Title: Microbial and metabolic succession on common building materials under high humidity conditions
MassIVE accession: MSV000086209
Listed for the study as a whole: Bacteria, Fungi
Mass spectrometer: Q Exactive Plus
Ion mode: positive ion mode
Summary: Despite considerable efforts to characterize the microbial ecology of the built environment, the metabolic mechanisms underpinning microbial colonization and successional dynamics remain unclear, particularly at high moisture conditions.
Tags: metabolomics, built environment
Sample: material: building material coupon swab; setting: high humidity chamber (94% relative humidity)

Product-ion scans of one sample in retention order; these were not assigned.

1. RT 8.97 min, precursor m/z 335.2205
**+++ (above 25% of base peak)** 95.0857, 117.0699, 133.1011, 147.0806, 155.0856, 159.1164, 171.1160, 173.1324, 197.1320, 201.1634, 211.1474, 229.1590, 247.1681, 253.1569, 253.1948, 271.2057, 317.2101, 335.2191

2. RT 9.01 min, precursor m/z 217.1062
**+ (below 5%)** 89.0600, 91.0547, 121.1013, 174.0853
**++ (5-25%)** 55.0550, 95.0858, 97.1014, 101.0599, 111.1167, 125.0961, 129.0702, 199.0962
**+++ (above 25% of base peak)** 69.0706, 83.0497, 111.0441, 155.0700, 173.0805, 217.1051

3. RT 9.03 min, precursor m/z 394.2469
**+ (below 5%)** 69.0703, 130.0651, 149.0230, 210.1273, 211.1353, 271.1285, 293.1868, 302.1866, 313.2151, 339.1878, 353.1697, 378.2661
**++ (5-25%)** 198.1268, 266.1883, 270.1230, 338.1848
**+++ (above 25% of base peak)** 376.2581, 377.2612

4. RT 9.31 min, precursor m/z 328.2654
**+ (below 5%)** 159.0803, 199.0761, 213.0912, 239.1055, 242.2301, 269.1538
**++ (5-25%)** 98.9844, 117.0731, 281.1530, 282.1565, 283.1682, 286.2189, 300.1667, 304.2293
**+++ (above 25% of base peak)** 75.0266, 93.0370, 187.0750, 299.1631

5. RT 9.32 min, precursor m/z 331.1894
**++ (5-25%)** 77.0235, 81.0704, 95.0857, 98.9844, 107.0858, 109.1014, 133.1012, 147.0801, 149.0233, 163.0754, 188.0778, 197.1326, 215.1064
**+++ (above 25% of base peak)** 91.0546, 203.1062, 267.1732, 285.1841, 331.1879

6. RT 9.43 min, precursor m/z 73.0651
**++ (5-25%)** 55.8563, 60.4145
**+++ (above 25% of base peak)** 73.0653

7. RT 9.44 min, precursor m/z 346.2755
**+ (below 5%)** 57.0705, 71.0860, 76.0260, 76.0300, 230.2107, 242.2289, 260.2390, 296.0602
**++ (5-25%)** 117.0729, 287.2215, 305.2315
**+++ (above 25% of base peak)** 75.0265, 93.0369, 286.2186, 304.2291

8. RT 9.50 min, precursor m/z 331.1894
**+++ (above 25% of base peak)** 77.0233, 81.0702, 91.0545, 95.0858, 98.9844, 109.1014, 133.1013, 147.1168, 149.0229, 149.0595, 163.0751, 193.1223, 203.1066, 241.1951, 267.1743, 269.1900, 285.1842, 331.1866

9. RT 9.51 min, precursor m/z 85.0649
**+++ (above 25% of base peak)** 70.0008, 71.0734, 85.0647

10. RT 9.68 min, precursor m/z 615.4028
**+ (below 5%)** 89.0603, 123.9317, 179.8201, 227.1783, 255.2089
**++ (5-25%)** 188.1149, 227.2006, 269.1901, 301.1418, 301.2137, 316.1977
**+++ (above 25% of base peak)** 187.1112, 315.1943

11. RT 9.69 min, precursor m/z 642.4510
**+ (below 5%)** 305.2328, 311.1635, 324.2081, 455.7466, 489.3870, 522.4604, 621.7716
**++ (5-25%)** 149.0229, 187.1113, 275.1997, 286.2201, 293.2110, 328.2643
**+++ (above 25% of base peak)** 75.0265, 93.0368, 117.0729, 304.2291, 315.1933

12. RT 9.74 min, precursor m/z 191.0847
**+ (below 5%)** 65.0390, 101.0597, 121.0285, 135.1171
**++ (5-25%)** 59.0499, 119.0493, 150.0264
**+++ (above 25% of base peak)** 149.0231, 191.0851

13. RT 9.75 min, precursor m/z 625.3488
**++ (5-25%)** 90.0214, 111.8674, 207.2337, 265.9742, 600.4005
**+++ (above 25% of base peak)** 187.1113, 265.1591, 267.1738, 283.1683, 311.1642, 315.1931

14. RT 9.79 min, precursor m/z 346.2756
**+ (below 5%)** 57.0705, 71.0861, 76.0261, 76.0300, 230.2110, 242.2291, 260.2400
**++ (5-25%)** 117.0730, 287.2215, 305.2318
**+++ (above 25% of base peak)** 75.0266, 93.0369, 286.2188, 304.2293

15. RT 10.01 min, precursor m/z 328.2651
**+ (below 5%)** 76.0261, 98.9844, 149.0232, 211.1116, 225.1631, 253.1588, 254.1611, 267.1742, 287.2225, 295.2264, 305.2323
**++ (5-25%)** 117.0730, 286.2186, 304.2291, 315.1938, 328.2650
**+++ (above 25% of base peak)** 75.0266, 93.0370

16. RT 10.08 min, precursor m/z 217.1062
**+ (below 5%)** 85.0650, 95.0850, 101.0598, 106.0140, 160.9089, 199.0957, 212.9812
**++ (5-25%)** 69.0703, 83.0495, 111.1170, 129.0699
**+++ (above 25% of base peak)** 111.0440, 155.0700, 173.0806, 217.1047

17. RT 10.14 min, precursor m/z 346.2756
**+ (below 5%)** 57.0705, 71.0860, 76.0261, 76.0300, 230.2108, 242.2291, 260.2397
**++ (5-25%)** 93.0369, 117.0729, 287.2213, 305.2321
**+++ (above 25% of base peak)** 75.0266, 286.2188, 304.2291

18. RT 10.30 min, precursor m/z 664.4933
**+ (below 5%)** 117.0732, 130.1742, 160.7966, 253.1936, 269.1904, 275.8006, 285.1827, 286.2185, 313.1787, 495.2681
**++ (5-25%)** 75.0266, 187.1120, 304.2305, 315.1948, 320.2271, 439.2036
**+++ (above 25% of base peak)** 319.2228, 368.2574

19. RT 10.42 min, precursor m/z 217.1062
**+ (below 5%)** 68.0427, 129.0542, 200.9358
**++ (5-25%)** 83.0493, 89.0600, 101.0598, 111.1166, 129.0700
**+++ (above 25% of base peak)** 69.0704, 111.0443, 155.0697, 173.0803, 217.1046

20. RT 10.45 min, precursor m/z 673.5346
**+ (below 5%)** 67.0545, 76.0211, 76.0262, 95.0859, 113.9366, 360.2355, 523.3613, 655.8390
**++ (5-25%)** 286.2183, 328.2656
**+++ (above 25% of base peak)** 75.0266, 93.0370, 117.0731, 304.2287

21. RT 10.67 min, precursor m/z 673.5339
**+ (below 5%)** 71.0858, 76.0260, 81.0702, 89.0604, 95.0859, 227.1274, 339.1890, 340.1976, 360.2349
**++ (5-25%)** 286.2183, 304.2291, 328.2656
**+++ (above 25% of base peak)** 75.0266, 93.0369, 117.0730

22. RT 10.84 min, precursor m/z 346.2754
**+ (below 5%)** 57.0707, 71.0860, 76.0261, 76.0300, 242.2293, 260.2394
**++ (5-25%)** 93.0369, 117.0730, 230.2110, 287.2213, 305.2318
**+++ (above 25% of base peak)** 75.0266, 286.2188, 304.2294

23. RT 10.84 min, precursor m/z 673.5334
**+ (below 5%)** 57.0706, 133.0858, 148.8074, 305.2332, 360.2347, 441.7352
**++ (5-25%)** 89.0601, 286.2186, 328.2650
**+++ (above 25% of base peak)** 75.0266, 93.0370, 117.0730, 304.2292

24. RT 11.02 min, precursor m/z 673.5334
**+ (below 5%)** 57.0705, 76.0262, 95.0858, 109.1017, 191.1559, 305.2324, 378.2055, 415.1724, 606.2599
**++ (5-25%)** 267.1226, 286.2189, 304.2292, 323.1842, 328.2644
**+++ (above 25% of base peak)** 75.0266, 93.0370, 117.0732

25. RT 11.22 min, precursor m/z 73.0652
**+++ (above 25% of base peak)** 55.9682, 60.6508, 65.4851, 70.4664, 73.0652

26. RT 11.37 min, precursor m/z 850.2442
**+ (below 5%)** 239.0944
**++ (5-25%)** 167.0552, 225.0426, 227.0217, 286.0081, 341.0164, 356.0679, 360.0280
**+++ (above 25% of base peak)** 73.0473, 91.0577, 149.0444, 223.0630, 268.9772, 281.0504, 285.0085, 299.0606, 355.0677, 359.0263

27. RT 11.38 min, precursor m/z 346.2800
**+ (below 5%)** 76.0261, 242.2294, 260.2397, 296.0644
**++ (5-25%)** 230.2104, 287.2218, 305.2315
**+++ (above 25% of base peak)** 75.0265, 93.0369, 117.0730, 286.2187, 304.2292

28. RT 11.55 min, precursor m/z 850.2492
**+ (below 5%)** 227.0212, 360.0284
**++ (5-25%)** 167.0553, 225.0421, 281.0505, 286.0094, 341.0137, 344.9739, 356.0698
**+++ (above 25% of base peak)** 73.0472, 91.0577, 149.0441, 223.0625, 268.9778, 285.0087, 299.0600, 355.0678, 359.0269

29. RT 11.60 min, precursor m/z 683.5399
**+ (below 5%)** 149.0231, 169.0375, 279.1588, 303.2301, 354.3354, 369.2383, 415.3434, 442.5017, 447.3446, 455.3409, 456.3380
**++ (5-25%)** 314.2768, 328.2653, 331.2832, 346.2767, 354.2679
**+++ (above 25% of base peak)** 313.2726, 353.2644

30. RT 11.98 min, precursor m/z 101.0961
**++ (5-25%)** 54.0275, 55.0288
**+++ (above 25% of base peak)** 59.0609

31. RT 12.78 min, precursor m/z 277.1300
**+ (below 5%)** 87.0083, 105.0186, 128.1292, 139.0027, 158.0524
**++ (5-25%)** 115.0394, 129.0182, 133.0496
**+++ (above 25% of base peak)** 157.0493

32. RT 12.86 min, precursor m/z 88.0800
**++ (5-25%)** 50.5065, 53.4249, 59.8262, 69.4282
**+++ (above 25% of base peak)** 70.0658, 75.6237, 80.7204

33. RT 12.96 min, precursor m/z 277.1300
**+ (below 5%)** 61.9725, 65.9772, 87.9325, 93.1168, 112.0611
**++ (5-25%)** 115.0317, 115.0392, 129.0180, 133.0489, 136.9939
**+++ (above 25% of base peak)** 157.0489

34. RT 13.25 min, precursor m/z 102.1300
**+ (below 5%)** 58.0657, 95.8988
**++ (5-25%)** 74.0968
**+++ (above 25% of base peak)** 102.1279

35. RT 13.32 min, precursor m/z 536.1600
**++ (5-25%)** 73.0474, 89.0686, 167.0563, 221.0851, 223.0632, 239.0953, 344.9757
**+++ (above 25% of base peak)** 149.0450, 281.0518, 299.0615

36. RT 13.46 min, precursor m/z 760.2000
**++ (5-25%)** 149.0445, 252.0774, 268.1579, 281.0522, 341.0138, 403.7346, 406.2982, 463.5068, 737.7842
**+++ (above 25% of base peak)** 73.0473, 91.0579, 223.0630, 225.0433, 268.9790, 285.0096, 299.0607, 355.0682, 359.0274

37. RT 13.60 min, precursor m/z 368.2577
**+ (below 5%)** 104.0116, 151.1612, 198.0321, 201.0724, 245.1359, 328.2673
**++ (5-25%)** 301.1426, 339.3433, 346.2769, 360.3226
**+++ (above 25% of base peak)** 338.3399, 368.2568

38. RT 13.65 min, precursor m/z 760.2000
**+ (below 5%)** 149.0456, 285.0396, 300.0626, 360.0277, 685.6832
**++ (5-25%)** 225.0419, 227.0226, 341.0180, 356.0720
**+++ (above 25% of base peak)** 73.0473, 91.0577, 223.0629, 268.9785, 281.0494, 285.0090, 299.0606, 355.0682, 359.0267

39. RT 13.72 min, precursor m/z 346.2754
**+ (below 5%)** 57.0705, 76.0261, 230.2112, 242.2296, 260.2412
**++ (5-25%)** 117.0730, 287.2216, 305.2322
**+++ (above 25% of base peak)** 75.0266, 93.0369, 286.2188, 304.2293

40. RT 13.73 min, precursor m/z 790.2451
**+ (below 5%)** 221.0837, 344.9748
**++ (5-25%)** 167.0550, 223.0645, 225.0432, 238.0796, 341.0169, 356.0699
**+++ (above 25% of base peak)** 73.0473, 91.0577, 149.0447, 237.0785, 268.9777, 281.0497, 285.0083, 299.0605, 355.0681, 359.0269

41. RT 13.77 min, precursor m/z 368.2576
**+ (below 5%)** 301.1393, 329.2648, 340.3469, 361.3267
**++ (5-25%)** 328.2645, 346.2760, 360.3219, 368.2568
**+++ (above 25% of base peak)** 338.3398, 339.3428

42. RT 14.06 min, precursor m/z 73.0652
**++ (5-25%)** 51.2067, 52.1981, 52.4026, 56.7337
**+++ (above 25% of base peak)** 67.1296, 73.0651

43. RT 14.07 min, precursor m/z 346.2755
**+ (below 5%)** 57.0705, 76.0262, 94.0364, 230.2104, 242.2289, 260.2385, 296.0604
**++ (5-25%)** 287.2209, 305.2318
**+++ (above 25% of base peak)** 75.0265, 93.0368, 117.0729, 286.2185, 304.2290

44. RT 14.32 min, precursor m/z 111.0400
**+ (below 5%)** 58.8988, 60.9964, 61.0079, 90.0186, 93.9907, 98.9615, 100.9576
**++ (5-25%)** 89.0023, 98.0076
**+++ (above 25% of base peak)** 56.9654, 70.0130, 79.0183, 88.0045, 88.0233, 97.0097

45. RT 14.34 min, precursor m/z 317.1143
**++ (5-25%)** 134.9063, 226.9166, 230.8889, 232.9280, 233.9139, 248.9000, 270.9070, 271.8918
**+++ (above 25% of base peak)** 84.9599, 178.8962, 190.8963, 196.9055, 206.8906, 208.9062, 214.9176, 224.8999, 234.8859, 252.8949

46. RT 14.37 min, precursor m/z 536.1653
**++ (5-25%)** 73.0473, 91.0574, 136.0135, 143.0645, 167.0548, 170.1123, 179.8343, 200.9518, 239.0943, 344.9763, 445.8664, 449.1956
**+++ (above 25% of base peak)** 149.0445, 281.0510, 299.0608

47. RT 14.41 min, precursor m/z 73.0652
**++ (5-25%)** 50.6145, 51.4976, 56.0500, 57.0936
**+++ (above 25% of base peak)** 73.0653

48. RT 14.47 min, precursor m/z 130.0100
**+ (below 5%)** 69.0704, 70.9424, 73.0653, 77.9991, 78.9974, 83.0859, 86.0066, 88.0760, 89.0602, 112.9667
**++ (5-25%)** 72.9377, 88.0046, 96.0096, 97.0089, 111.9684, 115.9642
**+++ (above 25% of base peak)** 87.0044, 113.9637

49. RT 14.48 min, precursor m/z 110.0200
**+ (below 5%)** 67.0547, 69.0703, 70.0131, 71.9407, 88.0234, 89.0021
**++ (5-25%)** 56.9654, 72.9376, 77.9992, 79.0183, 88.0045, 90.9480, 96.0095, 97.0097
**+++ (above 25% of base peak)** 87.0043

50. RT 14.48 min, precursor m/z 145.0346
**+ (below 5%)** 60.9870, 62.9296, 67.9353, 78.9974, 81.0147, 84.9600, 85.9458, 85.9633, 97.0077, 113.9637, 123.0227, 131.9618
**++ (5-25%)** 100.1123, 103.9557, 121.9660, 126.9717
**+++ (above 25% of base peak)** 104.0088, 122.0191

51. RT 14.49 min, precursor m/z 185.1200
**+ (below 5%)** 69.0452, 93.0702
**++ (5-25%)** 75.0265, 98.9615, 113.9635, 114.9564, 115.9639, 116.9718, 139.9872, 143.0631, 143.9964, 161.9692, 167.0994
**+++ (above 25% of base peak)** 84.9601, 99.9694, 117.9796, 125.9859, 143.9586

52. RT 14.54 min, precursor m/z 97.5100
**+++ (above 25% of base peak)** 56.0499, 56.9653, 70.9716, 72.9376, 87.0047, 90.9483

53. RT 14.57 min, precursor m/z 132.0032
**+ (below 5%)** 60.0450, 73.0653, 73.9380, 78.9995, 98.9616, 100.0140, 105.0701, 114.9660, 116.9720
**++ (5-25%)** 89.0022, 90.9480, 97.0097, 98.0074, 117.9595
**+++ (above 25% of base peak)** 72.9376, 88.0046, 113.9636, 115.9640

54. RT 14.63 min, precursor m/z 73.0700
**++ (5-25%)** 53.0515, 55.3939, 70.0942
**+++ (above 25% of base peak)** 55.0548, 56.0502

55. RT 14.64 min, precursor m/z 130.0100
**+ (below 5%)** 69.0704, 70.9424, 71.0496, 72.9377, 73.0651, 77.9991, 83.0858, 88.0045, 88.0762, 89.0600, 115.9643
**++ (5-25%)** 78.9974, 96.0097, 97.0081, 111.9685, 112.9668
**+++ (above 25% of base peak)** 87.0044, 113.9637

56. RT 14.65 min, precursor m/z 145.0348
**+ (below 5%)** 62.9296, 67.9354, 81.0147, 81.0702, 84.9601, 85.9634, 97.0079, 99.0443
**++ (5-25%)** 78.9976, 85.9459, 100.1123, 103.9559, 121.9660, 126.9719
**+++ (above 25% of base peak)** 104.0089, 122.0193

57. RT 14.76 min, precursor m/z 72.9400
**++ (5-25%)** 50.6362, 50.6435, 55.4547, 58.4855, 58.6570, 70.9498
**+++ (above 25% of base peak)** 55.0548, 56.0501, 72.9376

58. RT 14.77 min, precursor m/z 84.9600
**++ (5-25%)** 69.0337
**+++ (above 25% of base peak)** 56.9653, 67.0171, 84.9598

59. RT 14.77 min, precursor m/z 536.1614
**++ (5-25%)** 65.0677, 73.0473, 90.0231, 167.0553, 239.0947, 300.0620, 326.9622, 344.9753, 451.2639
**+++ (above 25% of base peak)** 149.0447, 281.0498, 299.0602

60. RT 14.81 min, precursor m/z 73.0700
**++ (5-25%)** 60.3752, 64.6762, 69.7228
**+++ (above 25% of base peak)** 55.0548, 56.0502

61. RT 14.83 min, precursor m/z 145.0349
**+ (below 5%)** 62.9297, 67.9355, 81.0702, 84.9603, 85.9458, 85.9634, 97.0078, 99.0808
**++ (5-25%)** 78.9974, 100.1123, 103.9559, 121.9662, 126.9719
**+++ (above 25% of base peak)** 104.0089, 122.0192

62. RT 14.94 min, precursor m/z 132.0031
**+ (below 5%)** 60.0451, 79.0182, 86.0606, 91.0547, 98.0075, 98.9618, 105.0699, 114.0915, 114.9657
**++ (5-25%)** 73.0654, 88.0046, 89.0023, 90.9480, 97.0098, 117.9595
**+++ (above 25% of base peak)** 72.9377, 113.9637, 115.9640

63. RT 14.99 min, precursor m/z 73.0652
**++ (5-25%)** 50.5923, 53.8146, 57.6727, 64.1994, 66.2740
**+++ (above 25% of base peak)** 73.0652
